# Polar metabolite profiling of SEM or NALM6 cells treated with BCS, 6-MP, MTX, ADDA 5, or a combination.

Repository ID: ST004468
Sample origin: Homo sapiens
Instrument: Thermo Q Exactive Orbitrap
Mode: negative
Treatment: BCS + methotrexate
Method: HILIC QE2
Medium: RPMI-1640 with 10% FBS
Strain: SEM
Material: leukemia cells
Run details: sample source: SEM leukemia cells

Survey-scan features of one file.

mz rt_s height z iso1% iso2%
290.099 709 3.0e5 - - -
383.064 709 2.6e5 - - -
354.068 709 1.7e5 - - -
737.998 709 1.6e5 - - -
460.052 710 2.5e5 - - -
328.980 710 1.5e5 - - -
485.059 710 1.4e5 - - -
572.123 710 3.3e5 - - -
417.052 710 2.2e5 - - -
284.990 710 1.7e5 - - -
364.089 710 1.5e5 - - -
363.087 712 3.3e5 - - -
318.094 712 2.0e5 1 23 -
579.963 712 2.0e5 - - -
304.996 712 2.1e6 1 10 9
336.057 712 7.5e5 1 13 -
304.000 712 5.8e5 - - -
345.058 712 3.2e5 - - -
439.022 712 2.7e5 - - -
539.002 712 1.5e5 - - -
233.011 713 5.7e5 - - -
611.147 713 2.3e5 1 40 -
201.053 713 9.0e5 - - -
279.036 713 3.7e5 - - -
235.027 713 3.6e5 - - -
262.025 713 2.9e5 - - -
161.028 713 2.3e5 - - -
277.018 713 2.1e5 - - -
173.027 713 1.9e5 - - -
651.077 713 1.8e5 - - -
617.956 713 1.7e5 - - -
151.052 713 1.6e5 - - -
180.540 713 1.4e5 - - -
263.022 715 1.0e6 - - -
232.015 715 1.4e5 - - -
88.985 715 3.9e5 - - -
89.010 715 3.4e5 - - -
149.956 715 3.4e5 - - -
88.966 715 3.1e5 - - -
191.038 715 2.1e5 - - -
338.966 715 2.0e5 - - -
244.015 715 1.9e5 - - -
129.970 715 1.6e5 - - -
88.992 715 1.5e5 - - -
114.986 715 1.5e5 - - -
278.982 715 1.4e5 - - -
418.960 716 6.6e5 1 13 -
322.972 716 1.8e6 - - -
96.960 716 1.6e6 - - -
242.031 716 7.1e5 1 9 -
245.011 716 6.0e5 - - -
132.996 716 5.9e5 - - -
299.916 716 5.4e5 1 27 -
305.063 716 5.2e5 1 14 -
221.939 716 4.9e5 - - -
154.949 716 4.5e5 - - -
340.982 716 4.4e5 1 8 -
300.914 716 4.3e5 - - -
200.954 716 4.2e5 - - -
320.993 716 2.7e5 1 26 -
410.991 716 2.3e5 1 21 19
321.008 716 2.2e5 1 25 31
376.895 716 1.6e5 - - -
289.001 716 1.6e5 - - -
155.019 716 1.5e5 - - -
128.969 718 1.3e6 - - -
290.948 718 8.4e5 1 17 18
278.015 718 3.5e5 - - -
617.155 718 3.3e5 1 24 -
202.942 718 3.2e5 - - -
215.057 718 1.7e5 - - -
226.933 719 4.8e5 - - -
292.067 719 4.3e5 - - -
110.971 719 4.2e5 - - -
76.970 719 3.6e5 - - -
204.980 719 2.9e5 - - -
222.944 719 2.3e5 - - -
270.992 719 1.9e5 - - -
130.967 719 1.9e5 - - -
296.026 721 3.9e5 - - -
263.052 721 2.5e5 - - -
364.053 721 1.3e6 1 15 -
88.992 721 3.5e5 - - -
219.063 721 3.4e5 - - -
304.012 721 1.9e5 - - -
155.036 721 1.7e5 - - -
132.000 721 1.5e5 - - -
588.076 722 4.1e5 1 20 -
119.000 722 1.7e6 - - -
103.004 722 3.1e5 - - -
200.966 722 2.3e5 - - -
452.083 722 1.8e5 - - -
273.006 722 1.8e5 - - -
88.991 724 2.8e5 - - -
210.973 724 2.6e5 - - -
309.047 724 2.1e5 - - -
288.950 725 1.7e5 - - -
418.030 725 1.3e5 - - -
261.073 728 1.6e5 - - -
105.020 730 1.3e6 - - -
